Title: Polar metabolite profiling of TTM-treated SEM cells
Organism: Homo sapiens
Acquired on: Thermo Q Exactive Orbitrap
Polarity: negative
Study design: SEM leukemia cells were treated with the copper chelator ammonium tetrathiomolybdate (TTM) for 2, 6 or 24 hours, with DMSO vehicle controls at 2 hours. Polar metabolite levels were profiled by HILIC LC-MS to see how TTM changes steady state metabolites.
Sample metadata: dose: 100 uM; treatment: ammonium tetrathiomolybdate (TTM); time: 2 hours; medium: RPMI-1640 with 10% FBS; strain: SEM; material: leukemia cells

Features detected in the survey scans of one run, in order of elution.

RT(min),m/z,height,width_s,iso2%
1.62,223.028,3.7e5,31,-
1.62,321.001,3.5e5,17,-
1.62,146.024,3.4e5,18,-
1.62,110.991,3.4e5,17,-
1.62,233.154,3.3e5,30,-
1.62,305.974,2.3e5,20,-
1.62,426.936,2.1e5,50,-
1.64,267.159,2.5e6,14,-
1.64,171.139,1.4e6,32,-
1.64,269.139,1.3e6,15,-
1.64,211.133,8.9e5,16,-
1.64,287.149,6.2e5,15,-
1.64,297.134,6.2e5,20,-
1.64,241.144,4.6e5,21,-
1.64,551.955,4.0e5,10,-
1.64,353.974,3.1e5,20,-
1.64,164.017,2.2e5,24,-
1.66,255.159,1.1e6,18,-
1.66,804.577,3.3e5,44,-
1.66,812.546,2.9e5,9,-
1.66,832.609,2.6e5,26,-
1.66,271.154,2.6e5,22,-
1.68,258.007,9.0e5,12,-
1.68,253.144,8.9e5,15,-
1.68,300.153,4.8e5,11,-
1.68,221.154,4.3e5,40,-
1.68,237.149,3.6e5,10,-
1.68,873.607,2.9e5,24,-
1.68,226.144,2.5e5,10,-
1.68,769.560,2.4e5,42,-
1.68,271.118,2.3e5,23,-
1.68,251.482,2.2e5,23,-
1.68,127.076,2.0e5,47,-
1.68,717.528,2.0e5,18,-
1.70,157.123,3.5e6,28,-
1.70,301.165,8.8e5,22,-
1.70,294.179,8.3e5,55,-
1.70,281.139,5.3e5,13,-
1.70,315.144,5.3e5,30,-
1.70,556.325,4.1e5,22,-
